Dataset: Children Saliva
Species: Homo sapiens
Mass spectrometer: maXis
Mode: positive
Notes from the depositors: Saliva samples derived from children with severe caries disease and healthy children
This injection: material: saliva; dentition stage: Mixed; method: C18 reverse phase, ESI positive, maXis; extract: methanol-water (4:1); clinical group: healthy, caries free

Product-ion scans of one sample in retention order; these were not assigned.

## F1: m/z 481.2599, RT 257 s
177.087 [100] / 189.034 [28] / 206.085 [36] / 207.099 [95] / 209.903 [30] / 253.139 [23] / 282.905 [25] / 283.097 [28] / 283.149 [43] / 349.218 [25]
351.175 [32] / 359.209 [96] / 360.207 [25] / 389.276 [28]

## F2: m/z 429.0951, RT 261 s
124.015 [4] / 131.060 [7] / 167.013 [29] / 187.029 [5] / 226.059 [5] / 228.053 [4] / 244.064 [5] / 259.095 [5] / 262.069 [5] / 351.068 [4]
367.073 [7] / 368.083 [6] / 375.402 [4] / 429.096 [100]

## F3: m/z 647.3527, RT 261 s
163.074 [35] / 177.088 [26] / 207.097 [100] / 208.105 [19] / 209.111 [18] / 283.149 [62] / 301.155 [20] / 359.203 [57] / 521.266 [17] / 522.264 [15]
583.303 [29] / 585.305 [15] / 615.328 [80] / 616.332 [37]

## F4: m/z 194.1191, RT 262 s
82.989 [5] / 135.039 [14] / 135.137 [8] / 194.120 [100]

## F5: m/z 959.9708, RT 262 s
226.101 [32] / 349.193 [25] / 389.751 [25] / 426.503 [22] / 435.056 [19] / 451.952 [30] / 526.968 [22] / 555.880 [29] / 618.064 [28] / 699.888 [24]
713.945 [57] / 789.996 [20] / 894.123 [28] / 959.970 [100]

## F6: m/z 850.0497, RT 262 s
272.089 [32] / 378.138 [21] / 411.957 [20] / 431.947 [24] / 457.053 [20] / 524.865 [29] / 543.973 [24] / 675.969 [36] / 676.971 [20] / 807.930 [22]
807.992 [100] / 809.021 [57] / 815.937 [25] / 850.054 [53]

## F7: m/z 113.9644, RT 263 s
90.944 [100] / 113.965 [42]

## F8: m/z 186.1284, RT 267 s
83.083 [8] / 99.062 [55] / 99.964 [32] / 114.971 [12] / 117.976 [57] / 127.089 [100] / 145.932 [50] / 146.937 [53] / 149.135 [43] / 163.115 [58]
164.121 [47]

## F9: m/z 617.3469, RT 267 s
177.092 [100] / 207.100 [80] / 225.108 [51] / 253.143 [70] / 283.149 [93] / 285.168 [33] / 301.162 [36] / 315.177 [34] / 360.826 [33] / 433.216 [34]
509.267 [86] / 509.305 [40] / 554.304 [35] / 585.323 [54]

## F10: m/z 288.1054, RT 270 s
107.070 [16] / 137.009 [17] / 147.054 [15] / 160.990 [15] / 161.070 [12] / 167.019 [33] / 172.012 [11] / 175.021 [6] / 177.047 [22] / 187.018 [20]
220.139 [14] / 231.072 [12] / 271.213 [10] / 288.102 [100]

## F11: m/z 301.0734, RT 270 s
109.106 [100] / 170.951 [77] / 219.178 [77] / 237.192 [75] / 251.161 [32] / 260.928 [47] / 265.255 [36] / 266.184 [61] / 267.262 [89] / 286.006 [31]

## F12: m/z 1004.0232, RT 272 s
354.742 [11] / 367.033 [14] / 425.217 [11] / 467.204 [17] / 480.857 [11] / 497.048 [15] / 538.141 [10] / 590.724 [16] / 591.469 [11] / 612.718 [10]
719.334 [11] / 730.793 [17] / 908.024 [11] / 943.995 [100]

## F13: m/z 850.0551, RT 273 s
221.942 [14] / 233.148 [14] / 419.508 [13] / 469.971 [14] / 539.197 [16] / 563.977 [17] / 575.937 [16] / 641.659 [18] / 650.931 [14] / 807.841 [17]
808.000 [100] / 809.007 [21] / 827.030 [15] / 847.121 [15]

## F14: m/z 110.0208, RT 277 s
89.506 [29] / 98.512 [100] / 99.014 [13] / 99.513 [16]

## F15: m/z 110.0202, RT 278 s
95.014 [45] / 99.010 [100] / 100.010 [43]

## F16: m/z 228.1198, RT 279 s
95.088 [23] / 124.969 [17] / 150.991 [25] / 158.964 [31] / 163.148 [32] / 181.101 [31] / 205.070 [7] / 228.117 [100]

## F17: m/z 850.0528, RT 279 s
201.017 [20] / 211.189 [14] / 246.015 [28] / 246.917 [13] / 359.147 [11] / 388.979 [12] / 441.071 [17] / 444.928 [15] / 488.725 [15] / 708.754 [11]
726.973 [16] / 807.996 [100] / 809.010 [11] / 850.046 [26]

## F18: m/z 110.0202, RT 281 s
77.997 [58] / 98.010 [78] / 110.019 [100]

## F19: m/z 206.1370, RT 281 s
76.075 [100] / 124.082 [49] / 195.602 [85]

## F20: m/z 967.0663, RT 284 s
229.925 [4] / 293.126 [4] / 297.204 [4] / 358.086 [5] / 565.949 [5] / 677.976 [10] / 789.987 [9] / 815.827 [6] / 922.008 [100] / 923.015 [18]

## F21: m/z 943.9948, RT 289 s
247.148 [10] / 281.196 [10] / 294.134 [8] / 382.152 [10] / 399.081 [9] / 555.837 [15] / 595.138 [12] / 604.745 [13] / 652.750 [8] / 660.732 [13]
710.870 [10] / 716.058 [12] / 722.271 [10] / 943.982 [100]

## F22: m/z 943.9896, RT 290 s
307.829 [12] / 341.151 [13] / 344.206 [18] / 519.020 [14] / 614.093 [14] / 647.889 [13] / 667.131 [14] / 716.979 [11] / 756.919 [17] / 800.521 [12]
833.239 [19] / 898.305 [12] / 910.003 [12] / 943.992 [100]

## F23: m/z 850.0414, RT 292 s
223.075 [16] / 227.926 [22] / 228.059 [19] / 313.018 [20] / 342.908 [23] / 368.754 [16] / 478.940 [21] / 574.061 [19] / 583.957 [24] / 635.057 [20]
677.950 [25] / 739.851 [18] / 808.001 [100] / 834.398 [18]

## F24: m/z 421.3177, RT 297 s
292.201 [5] / 293.188 [5] / 302.187 [6] / 376.258 [100] / 377.261 [25] / 421.314 [42]

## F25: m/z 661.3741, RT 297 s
177.088 [45] / 207.099 [76] / 208.103 [7] / 253.145 [5] / 283.151 [100] / 284.152 [13] / 315.178 [100] / 316.180 [16] / 629.342 [6]

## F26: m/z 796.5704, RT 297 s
276.188 [5] / 277.965 [7] / 284.017 [5] / 293.187 [7] / 376.259 [100] / 377.264 [33] / 378.261 [4] / 398.264 [7] / 409.990 [5] / 421.318 [89]
422.322 [30] / 423.326 [9] / 610.192 [5] / 641.351 [6]

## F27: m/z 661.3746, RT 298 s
177.087 [25] / 207.099 [41] / 208.100 [6] / 283.151 [78] / 284.154 [10] / 315.177 [100] / 316.177 [10] / 629.343 [5]

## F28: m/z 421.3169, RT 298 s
208.177 [4] / 293.200 [5] / 302.185 [10] / 346.969 [4] / 360.989 [5] / 376.259 [100] / 377.264 [17] / 378.260 [6] / 421.314 [63]

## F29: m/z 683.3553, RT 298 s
214.073 [21] / 219.068 [18] / 305.107 [22] / 337.158 [100] / 369.181 [79] / 372.025 [26] / 398.248 [25] / 454.946 [18] / 484.850 [19] / 485.035 [15]
519.929 [18] / 584.989 [19] / 626.304 [16] / 683.355 [71]

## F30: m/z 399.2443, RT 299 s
101.063 [46] / 196.882 [48] / 206.121 [41] / 240.117 [41] / 255.145 [55] / 262.918 [62] / 289.178 [55] / 308.988 [58] / 341.072 [45] / 355.213 [52]
355.954 [39] / 380.310 [38] / 397.175 [44] / 399.241 [100]

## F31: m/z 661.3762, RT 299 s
177.087 [42] / 183.178 [11] / 207.096 [92] / 270.115 [7] / 283.153 [100] / 301.169 [6] / 311.360 [9] / 315.177 [44] / 316.182 [17] / 339.028 [6]
349.369 [7] / 390.127 [10] / 551.029 [10] / 579.986 [7]

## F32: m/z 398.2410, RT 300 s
99.080 [12] / 115.972 [12] / 174.998 [12] / 196.097 [11] / 246.962 [14] / 337.921 [15] / 349.962 [15] / 350.382 [17] / 354.837 [13] / 357.087 [12]
357.993 [24] / 379.074 [12] / 389.181 [12] / 398.238 [100]

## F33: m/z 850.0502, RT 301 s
255.164 [14] / 333.113 [17] / 401.101 [17] / 431.954 [14] / 451.964 [20] / 565.853 [17] / 588.533 [15] / 635.078 [22] / 655.912 [23] / 694.841 [13]
769.908 [17] / 785.245 [13] / 807.992 [100] / 850.041 [25]

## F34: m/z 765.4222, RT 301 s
75.043 [30] / 177.086 [95] / 207.098 [45] / 237.123 [20] / 269.132 [21] / 283.148 [100] / 298.037 [21] / 329.197 [55] / 359.203 [47] / 359.264 [28]
373.193 [21] / 390.222 [24] / 704.170 [23] / 753.023 [29]

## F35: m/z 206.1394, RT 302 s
147.046 [6] / 147.119 [13] / 160.990 [10] / 163.119 [10] / 184.965 [10] / 188.130 [14] / 206.136 [100]

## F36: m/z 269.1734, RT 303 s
109.098 [23] / 113.068 [23] / 121.098 [22] / 153.085 [30] / 167.080 [30] / 173.129 [16] / 197.028 [29] / 220.149 [20] / 226.251 [19] / 245.907 [9]
251.161 [13] / 263.077 [28] / 265.124 [19] / 269.170 [100]

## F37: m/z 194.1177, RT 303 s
84.939 [28] / 155.141 [10] / 172.972 [21] / 194.119 [100]

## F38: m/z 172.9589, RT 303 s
88.009 [28] / 108.912 [42] / 131.930 [5] / 132.928 [30] / 149.023 [30] / 149.940 [100] / 150.014 [86] / 150.944 [38] / 168.909 [24]

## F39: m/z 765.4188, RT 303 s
177.088 [67] / 178.101 [21] / 206.915 [20] / 207.098 [83] / 251.004 [15] / 283.147 [100] / 284.160 [23] / 304.046 [19] / 359.196 [17] / 359.248 [23]
360.210 [24] / 542.607 [17] / 639.742 [18] / 721.009 [16]

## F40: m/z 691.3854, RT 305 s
177.089 [36] / 207.098 [64] / 208.101 [12] / 239.125 [8] / 253.142 [9] / 283.151 [100] / 284.156 [10] / 301.161 [11] / 313.164 [7] / 315.182 [45]
345.189 [100] / 346.192 [7] / 359.203 [11] / 659.370 [18]

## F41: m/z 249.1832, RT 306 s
226.927 [9] / 230.865 [11] / 249.181 [100]

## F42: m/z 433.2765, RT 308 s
177.090 [100] / 207.098 [43] / 208.107 [19] / 223.138 [19] / 225.179 [16] / 253.139 [18] / 283.154 [64] / 325.198 [30] / 326.201 [15] / 328.164 [15]
359.209 [20] / 401.245 [37] / 415.217 [36] / 416.218 [24]

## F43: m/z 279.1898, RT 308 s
75.064 [100] / 105.069 [93] / 149.023 [71] / 155.190 [80] / 193.158 [69] / 213.996 [92] / 233.987 [76] / 234.966 [65] / 245.009 [79] / 260.242 [98]

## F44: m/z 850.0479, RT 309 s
226.099 [12] / 283.146 [13] / 290.119 [14] / 418.901 [12] / 429.961 [12] / 437.195 [100] / 438.202 [30] / 446.109 [14] / 472.530 [15] / 522.244 [15]
550.780 [11] / 787.123 [10] / 808.022 [35] / 850.054 [12]

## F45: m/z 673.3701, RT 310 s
177.089 [68] / 178.091 [21] / 207.101 [86] / 208.100 [17] / 253.141 [10] / 283.151 [100] / 284.152 [18] / 329.202 [14] / 359.204 [71] / 377.215 [17]
437.193 [26] / 599.040 [6] / 625.366 [5] / 673.375 [33]

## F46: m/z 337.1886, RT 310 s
121.097 [8] / 177.087 [100] / 207.100 [54] / 208.058 [7] / 208.111 [9] / 221.084 [6] / 223.129 [9] / 230.120 [18] / 245.127 [18] / 253.143 [10]
255.193 [7] / 278.252 [7] / 279.098 [24] / 283.151 [16]

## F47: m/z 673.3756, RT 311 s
177.086 [34] / 178.089 [10] / 207.099 [100] / 208.104 [8] / 283.153 [57] / 301.160 [10] / 359.205 [88] / 360.205 [21] / 377.214 [8] / 437.193 [11]
673.378 [36]

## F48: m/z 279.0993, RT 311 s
140.006 [7] / 223.167 [5] / 238.030 [8] / 277.140 [10] / 279.100 [100]

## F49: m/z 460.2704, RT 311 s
119.083 [72] / 120.085 [18] / 135.083 [24] / 147.064 [14] / 205.009 [15] / 259.018 [19] / 282.893 [13] / 331.003 [12] / 343.188 [16] / 402.903 [12]
415.209 [100] / 416.213 [45] / 441.339 [13] / 460.265 [67]

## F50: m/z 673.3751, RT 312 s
177.086 [87] / 179.087 [22] / 207.097 [85] / 283.152 [98] / 315.179 [28] / 329.189 [26] / 359.206 [96] / 360.208 [70] / 377.184 [21] / 377.216 [23]
496.934 [21] / 609.899 [24] / 611.034 [22] / 673.377 [100]

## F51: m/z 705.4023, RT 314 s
177.088 [22] / 207.098 [96] / 283.149 [95] / 318.879 [12] / 359.203 [100] / 360.203 [17] / 481.014 [14] / 579.206 [19] / 643.995 [12] / 645.992 [12]
673.374 [24] / 674.500 [15] / 679.093 [13] / 703.384 [13]

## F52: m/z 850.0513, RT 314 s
228.904 [30] / 236.967 [31] / 341.241 [28] / 431.066 [27] / 470.850 [27] / 520.524 [26] / 541.952 [22] / 555.016 [25] / 563.995 [20] / 632.506 [22]
657.300 [22] / 727.378 [25] / 808.005 [100] / 841.752 [26]

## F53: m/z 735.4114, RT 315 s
177.088 [58] / 207.098 [85] / 208.098 [6] / 283.151 [89] / 284.152 [16] / 329.190 [11] / 359.203 [100] / 360.202 [10] / 377.211 [13] / 673.378 [11]
674.375 [6] / 703.383 [90] / 704.384 [31] / 705.390 [8]

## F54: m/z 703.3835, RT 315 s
177.089 [82] / 178.086 [9] / 199.997 [8] / 207.100 [100] / 222.999 [9] / 283.148 [74] / 284.151 [22] / 300.947 [8] / 359.203 [96] / 371.073 [9]
390.208 [13] / 543.182 [9] / 644.014 [10] / 703.388 [45]

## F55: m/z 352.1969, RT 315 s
95.084 [23] / 133.097 [18] / 177.090 [100] / 215.130 [15] / 230.792 [20] / 245.125 [39] / 254.130 [17] / 269.024 [13] / 283.149 [28] / 308.751 [16]
309.911 [13] / 313.158 [22] / 331.919 [17] / 333.030 [22]

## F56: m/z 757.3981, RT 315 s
115.961 [5] / 177.092 [9] / 194.886 [8] / 223.093 [6] / 226.872 [6] / 280.887 [5] / 321.852 [7] / 337.161 [9] / 413.211 [5] / 460.089 [7]
553.795 [6] / 587.265 [6] / 696.362 [12] / 757.399 [100]

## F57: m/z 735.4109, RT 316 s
177.089 [31] / 178.089 [11] / 207.097 [75] / 208.102 [13] / 283.153 [60] / 284.153 [14] / 359.202 [100] / 360.207 [28] / 377.219 [13] / 389.218 [13]
673.376 [14] / 703.385 [91] / 704.393 [38] / 705.372 [10]

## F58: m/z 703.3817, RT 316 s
177.086 [26] / 177.109 [15] / 178.086 [15] / 207.101 [100] / 270.175 [16] / 283.148 [48] / 295.210 [17] / 319.158 [14] / 359.207 [48] / 363.252 [14]
508.868 [13] / 610.813 [14] / 644.012 [13] / 703.375 [13]

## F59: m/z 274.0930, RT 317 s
149.134 [45] / 173.954 [54] / 191.181 [69] / 210.949 [37] / 232.042 [75] / 244.079 [36] / 253.077 [74] / 255.045 [55] / 272.319 [100]

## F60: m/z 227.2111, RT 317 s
95.974 [15] / 111.115 [19] / 145.948 [15] / 182.908 [16] / 182.965 [22] / 184.204 [100] / 184.983 [9] / 209.207 [14] / 227.212 [28]

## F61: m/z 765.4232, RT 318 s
130.029 [13] / 177.086 [58] / 207.099 [100] / 209.003 [12] / 253.137 [30] / 283.145 [33] / 284.152 [12] / 359.206 [34] / 360.216 [18] / 437.242 [13]
600.867 [14] / 703.382 [28] / 733.396 [31] / 734.396 [10]

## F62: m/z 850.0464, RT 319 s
184.068 [12] / 290.955 [14] / 317.934 [10] / 482.527 [19] / 532.922 [14] / 618.950 [12] / 643.729 [13] / 658.139 [13] / 670.786 [13] / 675.956 [12]
759.751 [10] / 807.998 [100] / 810.002 [12] / 850.034 [28]

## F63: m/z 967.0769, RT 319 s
227.930 [5] / 229.177 [6] / 229.915 [5] / 318.916 [5] / 370.861 [5] / 484.930 [6] / 604.810 [5] / 677.973 [14] / 789.997 [23] / 790.981 [7]
915.995 [7] / 922.009 [100] / 923.009 [25] / 923.991 [6]

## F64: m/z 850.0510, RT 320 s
225.930 [33] / 228.917 [44] / 271.935 [28] / 277.856 [20] / 305.025 [22] / 381.233 [19] / 441.986 [25] / 479.868 [17] / 675.985 [23] / 709.942 [38]
725.951 [31] / 807.998 [100] / 808.989 [21] / 850.048 [59]

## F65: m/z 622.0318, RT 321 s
188.961 [5] / 207.091 [5] / 225.111 [8] / 286.001 [4] / 287.945 [8] / 294.937 [5] / 393.973 [7] / 406.810 [5] / 475.988 [9] / 540.004 [18]
552.788 [5] / 581.021 [4] / 582.073 [5] / 622.027 [100]

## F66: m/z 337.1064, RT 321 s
89.058 [20] / 123.042 [13] / 195.138 [19] / 207.068 [16] / 235.121 [23] / 244.091 [16] / 255.157 [6] / 265.870 [13] / 278.157 [18] / 292.136 [14]
296.167 [11] / 314.838 [10] / 335.215 [5] / 337.105 [100]

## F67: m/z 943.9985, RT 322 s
345.900 [14] / 394.023 [17] / 404.775 [14] / 415.177 [14] / 543.839 [15] / 555.507 [13] / 563.332 [12] / 587.039 [25] / 733.363 [14] / 760.992 [13]
768.117 [17] / 790.887 [12] / 904.954 [18] / 943.992 [100]

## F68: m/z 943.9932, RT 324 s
227.894 [21] / 257.137 [25] / 365.240 [23] / 385.206 [17] / 394.813 [20] / 415.164 [16] / 527.904 [21] / 631.956 [17] / 644.637 [16] / 725.933 [21]
794.712 [24] / 869.839 [24] / 927.066 [21] / 943.990 [100]

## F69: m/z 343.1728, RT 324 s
169.047 [19] / 242.830 [25] / 247.983 [37] / 249.271 [39] / 252.161 [19] / 270.082 [55] / 298.909 [24] / 309.237 [28] / 320.988 [35] / 325.257 [21]
326.138 [100] / 327.132 [18] / 327.248 [19] / 328.131 [22]

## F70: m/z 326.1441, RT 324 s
137.059 [7] / 141.169 [10] / 193.021 [12] / 206.921 [11] / 229.060 [11] / 256.856 [9] / 267.120 [7] / 270.078 [100] / 280.905 [6] / 281.235 [7]
283.183 [11] / 285.275 [6] / 289.207 [9] / 309.242 [16]

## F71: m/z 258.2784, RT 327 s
91.028 [10] / 97.099 [12] / 177.073 [5] / 203.181 [7] / 256.301 [5] / 258.277 [100]

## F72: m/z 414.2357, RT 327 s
137.099 [10] / 159.968 [9] / 177.094 [11] / 228.116 [9] / 233.086 [8] / 235.077 [8] / 260.981 [10] / 316.855 [7] / 331.238 [11] / 363.062 [8]
364.203 [13] / 396.234 [20] / 397.216 [12] / 414.236 [100]

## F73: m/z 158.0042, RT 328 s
106.996 [30] / 116.976 [26] / 124.986 [17] / 125.004 [18] / 130.008 [14] / 158.001 [100]

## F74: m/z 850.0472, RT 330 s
297.086 [19] / 304.935 [33] / 451.950 [16] / 490.947 [22] / 521.127 [22] / 625.140 [19] / 631.925 [22] / 764.794 [25] / 776.951 [20] / 777.118 [19]
806.757 [23] / 807.994 [100] / 809.048 [18] / 850.052 [65]

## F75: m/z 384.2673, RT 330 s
149.021 [19] / 165.127 [18] / 181.083 [23] / 199.134 [17] / 336.985 [16] / 357.249 [15] / 362.956 [16] / 365.043 [18] / 367.223 [15] / 368.237 [15]
382.027 [17] / 382.238 [22] / 382.268 [18] / 384.267 [100]

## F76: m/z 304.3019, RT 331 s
80.949 [35] / 107.065 [12] / 200.102 [26] / 212.240 [54] / 228.939 [12] / 235.188 [29] / 238.030 [5] / 256.891 [25] / 264.044 [28] / 287.229 [24]
298.911 [26] / 304.306 [100]

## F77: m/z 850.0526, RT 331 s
159.012 [15] / 264.274 [21] / 443.798 [18] / 453.950 [18] / 466.466 [16] / 473.176 [21] / 523.960 [17] / 561.798 [17] / 675.976 [28] / 696.035 [16]
792.155 [18] / 808.006 [100] / 809.004 [51] / 832.452 [16]

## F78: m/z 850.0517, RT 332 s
184.075 [16] / 243.132 [23] / 248.917 [20] / 320.271 [14] / 328.970 [21] / 354.789 [18] / 400.816 [17] / 409.945 [15] / 445.003 [13] / 657.413 [18]
808.002 [100] / 809.004 [32] / 846.991 [14] / 850.046 [36]

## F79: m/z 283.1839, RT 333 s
156.138 [53] / 171.057 [100] / 182.782 [54] / 195.877 [52] / 211.984 [41] / 223.115 [8] / 227.121 [98] / 243.215 [41] / 262.098 [32] / 264.203 [43]
281.263 [14]

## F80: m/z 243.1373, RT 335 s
109.101 [31] / 150.974 [55] / 196.996 [100] / 202.999 [50] / 224.210 [62]

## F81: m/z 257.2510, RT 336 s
159.120 [33] / 185.030 [28] / 197.186 [37] / 221.220 [39] / 239.195 [100] / 255.238 [29]

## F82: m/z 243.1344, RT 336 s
97.102 [17] / 191.176 [8] / 207.019 [9] / 207.102 [8] / 243.136 [100]

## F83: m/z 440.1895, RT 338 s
131.058 [24] / 140.071 [18] / 174.137 [18] / 194.025 [20] / 204.049 [32] / 304.141 [18] / 366.121 [37] / 381.203 [17] / 393.652 [19] / 394.186 [17]
398.202 [17] / 402.251 [18] / 420.179 [28] / 440.190 [100]

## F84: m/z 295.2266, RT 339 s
133.099 [53] / 135.048 [74] / 205.189 [74] / 212.030 [56] / 212.121 [57] / 228.190 [64] / 248.917 [52] / 251.181 [74] / 266.130 [49] / 275.199 [53]
276.091 [60] / 277.212 [91] / 278.223 [100] / 279.237 [57]

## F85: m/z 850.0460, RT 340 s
245.942 [11] / 307.125 [9] / 350.256 [9] / 429.226 [12] / 431.962 [16] / 461.061 [9] / 486.369 [15] / 563.974 [15] / 618.435 [15] / 675.977 [16]
764.619 [10] / 788.738 [10] / 806.991 [9] / 808.007 [100]

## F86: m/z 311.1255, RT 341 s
98.985 [16] / 142.938 [29] / 169.098 [12] / 210.126 [27] / 211.105 [11] / 216.082 [22] / 227.193 [13] / 268.310 [13] / 269.295 [15] / 272.875 [12]
292.140 [14] / 309.212 [15] / 309.258 [12] / 311.125 [100]

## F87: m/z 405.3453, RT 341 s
113.961 [96] / 129.971 [61] / 182.031 [59] / 184.073 [73] / 184.987 [53] / 203.035 [56] / 211.930 [100] / 247.193 [78] / 282.146 [55] / 283.290 [56]
332.259 [62] / 341.134 [53] / 393.296 [57] / 398.128 [60]

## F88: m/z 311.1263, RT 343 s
113.098 [12] / 127.015 [25] / 127.151 [15] / 142.936 [20] / 155.182 [24] / 181.121 [41] / 195.101 [28] / 219.172 [18] / 225.114 [13] / 247.202 [44]
251.124 [12] / 259.867 [21] / 292.193 [14] / 311.124 [100]

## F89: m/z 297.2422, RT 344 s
99.984 [21] / 100.111 [17] / 109.106 [35] / 127.078 [38] / 139.107 [33] / 169.157 [26] / 212.208 [24] / 237.217 [27] / 239.239 [26] / 278.216 [26]
278.246 [21] / 279.232 [100] / 295.204 [29] / 297.239 [50]

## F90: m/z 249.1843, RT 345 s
118.076 [36] / 119.081 [32] / 133.099 [16] / 150.064 [65] / 160.124 [27] / 161.095 [83] / 162.102 [16] / 170.116 [25] / 176.121 [46] / 186.119 [19]
187.029 [15] / 208.089 [16] / 225.894 [19] / 249.187 [100]

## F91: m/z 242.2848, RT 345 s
95.086 [15] / 139.106 [10] / 159.970 [10] / 198.216 [9] / 201.182 [7] / 212.921 [10] / 226.068 [10] / 242.282 [100]
